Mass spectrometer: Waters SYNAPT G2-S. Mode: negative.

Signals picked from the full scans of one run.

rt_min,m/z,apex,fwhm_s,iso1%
1.65,257.115,3.9e2,7,-
1.68,301.092,4.5e3,5,-
1.68,347.098,3.6e3,4,-
1.68,373.114,2.3e3,12,-
1.68,273.061,2.2e3,6,-
1.68,257.077,1.8e3,5,-
1.68,286.093,1.8e3,4,-
1.68,361.113,1.7e3,8,-
1.68,145.014,1.5e3,22,-
1.68,353.109,1.2e3,8,-
1.68,358.126,9.2e2,5,-
1.68,201.039,8.3e2,9,-
1.68,226.071,5.8e2,5,-
1.68,140.035,5.5e2,8,-
1.68,149.025,4.5e2,11,-
1.68,241.979,4.0e2,8,-
1.70,296.100,4.4e3,6,-
1.70,243.135,3.4e3,5,-
1.70,347.146,3.1e3,10,-
1.70,415.088,3.0e3,6,20
1.70,288.018,2.4e3,8,-
1.70,262.003,1.9e3,5,-
1.70,417.105,1.8e3,3,-
1.70,349.113,1.4e3,11,-
1.70,311.089,1.3e3,4,-
1.70,277.093,8.0e2,5,-
1.70,405.140,6.9e2,7,-
1.70,242.067,6.4e2,8,-
1.70,274.093,6.1e2,7,-
1.70,425.037,5.5e2,9,-
1.70,388.096,5.1e2,8,-
1.70,165.066,5.0e2,8,-
1.70,387.098,5.0e2,10,-
1.72,214.072,3.9e3,3,-
1.72,247.077,3.6e3,3,-
1.72,129.055,3.2e3,4,-
1.72,409.045,3.0e3,4,-
1.72,293.088,2.6e3,5,-
1.72,230.013,2.4e3,3,-
1.72,342.083,2.3e3,5,-
1.72,491.105,2.2e3,4,-
1.72,384.093,2.1e3,6,-
1.72,284.125,1.8e3,6,-
1.72,211.062,1.6e3,5,-
1.72,491.141,1.6e3,3,-
1.72,260.023,1.4e3,4,-
1.72,302.136,1.2e3,3,-
1.72,375.093,1.2e3,8,-
1.72,256.082,1.2e3,6,-
1.72,382.123,1.1e3,7,-
1.72,555.109,9.1e2,5,-
1.72,380.100,7.9e2,7,-
1.72,155.035,5.8e2,9,-
1.73,245.114,3.9e3,9,-
1.73,173.008,2.9e3,4,-
1.73,341.088,2.6e3,11,-
1.73,339.075,2.2e3,4,-
1.73,227.066,2.0e3,7,-
1.73,246.098,1.8e3,4,-
1.73,271.990,1.8e3,11,20
1.73,246.008,1.6e3,17,-
1.73,101.060,9.9e2,8,-
1.73,351.128,8.8e2,13,-
1.73,356.101,8.1e2,5,-
1.73,333.080,7.1e2,10,-
1.73,389.107,7.1e2,14,-
1.73,276.018,6.6e2,18,-
1.73,307.101,6.5e2,8,-
1.73,231.992,5.9e2,8,-
1.73,217.071,5.6e2,6,-
1.75,265.083,3.9e3,4,-
1.75,305.044,3.9e3,5,-
1.75,359.061,3.6e3,8,-
1.75,103.003,3.2e3,7,-
1.75,425.075,2.6e3,6,-
1.75,320.080,2.5e3,3,-
1.75,123.044,2.4e3,6,-
1.75,129.018,2.1e3,5,-
1.75,157.014,2.1e3,4,-
1.75,306.065,2.1e3,5,-
1.75,218.012,2.0e3,5,-
1.75,159.031,2.0e3,10,-
1.75,331.103,1.8e3,7,-
1.75,292.048,1.7e3,4,-
1.75,273.109,1.6e3,8,-
1.75,265.003,1.5e3,4,-
1.75,159.065,1.0e3,6,-
1.75,287.034,9.5e2,9,-
1.75,231.051,9.0e2,5,-
1.75,533.150,8.7e2,9,-
1.75,169.050,8.4e2,13,-
1.75,445.098,8.1e2,12,-
1.75,180.066,5.2e2,21,-
1.75,147.029,4.5e2,14,-
1.77,162.022,4.4e3,13,-
1.77,276.054,3.6e3,4,-
1.77,317.135,3.1e3,4,-
1.77,232.028,2.8e3,6,-
1.77,229.976,2.4e3,4,-
1.77,323.134,2.3e3,4,-
1.77,341.146,1.7e3,7,-
1.77,466.099,1.6e3,3,-
1.77,198.077,1.3e3,10,-
1.77,435.024,1.3e3,6,-
1.77,262.038,1.0e3,6,-
1.77,234.007,8.8e2,5,-
1.77,437.042,6.1e2,9,-
1.79,329.086,3.6e3,5,-
1.79,343.103,3.1e3,5,-
1.79,287.077,3.0e3,4,-
1.79,319.060,2.9e3,11,-
1.79,290.033,2.9e3,3,-
1.79,143.035,2.8e3,4,-
1.79,477.089,2.8e3,3,-
1.79,345.082,2.5e3,6,-
1.79,605.136,2.3e3,7,-
1.79,317.078,1.9e3,9,-
1.79,351.039,1.5e3,4,-
1.79,310.096,1.4e3,5,-
1.79,429.104,1.4e3,5,-
1.79,200.093,1.3e3,10,-
1.79,150.055,1.1e3,10,-
1.79,195.031,9.9e2,6,-
1.79,381.047,9.4e2,8,-
1.79,257.065,8.8e2,4,-
1.79,182.046,5.0e2,11,-
1.80,409.081,3.6e3,3,-
1.80,509.061,3.3e3,6,-
1.80,165.055,3.3e3,6,-
1.80,172.061,3.3e3,5,-
1.80,202.072,3.2e3,3,-
1.80,359.098,3.1e3,8,-
1.80,178.984,2.8e3,4,-
1.80,330.083,2.5e3,4,-
1.80,227.056,2.2e3,8,-
1.80,403.124,2.1e3,7,-
1.80,304.013,1.9e3,3,-
1.80,487.155,1.8e3,5,-
1.80,175.061,1.6e3,5,-
1.80,245.971,1.4e3,6,-
1.80,236.059,1.3e3,8,-
1.80,147.012,1.3e3,8,-
1.80,111.045,1.0e3,11,-
1.80,350.055,9.6e2,5,-
1.80,271.046,9.5e2,17,-
1.80,283.129,9.1e2,7,-
1.80,244.028,8.5e2,9,-
1.80,387.091,8.2e2,9,-
1.80,321.118,7.2e2,10,-
1.80,127.040,6.7e2,8,-
1.80,178.051,6.6e2,6,-
1.80,312.109,4.9e2,6,-
1.82,109.029,4.1e3,6,-
1.82,373.077,3.7e3,4,-
1.82,200.002,3.6e3,7,-
1.82,124.040,3.2e3,9,-
1.82,609.148,3.2e3,6,-
1.82,218.977,2.8e3,6,-
1.82,389.072,2.7e3,6,-
1.82,301.140,2.5e3,5,-
1.82,246.044,2.3e3,3,-
1.82,193.035,2.2e3,8,-
1.82,491.103,2.0e3,4,-
1.82,333.029,1.8e3,8,-
1.82,215.997,1.2e3,5,-
1.82,411.026,9.2e2,6,-
1.82,230.102,8.2e2,10,-
1.82,391.126,7.6e2,14,-
1.82,393.049,6.2e2,9,-
1.84,313.056,4.4e3,7,-
1.84,241.036,3.3e3,6,-
1.84,275.113,3.3e3,7,-
1.84,262.987,3.0e3,5,-
1.84,447.114,2.8e3,9,-
1.84,371.099,2.7e3,5,-
1.84,352.105,2.6e3,7,-
1.84,226.072,2.4e3,5,-
1.84,240.052,2.4e3,7,-
1.84,399.093,2.2e3,5,-
1.84,277.119,1.9e3,6,-
1.84,270.109,1.8e3,6,-
1.84,244.082,1.8e3,8,-
1.84,275.071,1.5e3,11,-
1.84,419.029,1.1e3,7,-
1.84,291.108,9.2e2,12,-
1.84,305.086,7.9e2,7,-
1.84,352.067,7.5e2,5,-
1.87,305.034,4.1e3,6,-
1.87,194.046,3.1e3,7,-
1.87,291.017,2.5e3,9,-
1.87,495.151,2.0e3,5,-
1.87,255.992,1.9e3,4,-
1.87,264.090,1.9e3,10,-
1.87,231.087,1.2e3,8,-
1.87,233.103,1.1e3,7,-
1.87,272.023,9.3e2,11,-
1.88,245.012,3.7e3,6,-
1.88,214.965,3.3e3,4,-
1.88,283.987,2.5e3,5,-
1.88,278.070,2.3e3,8,-
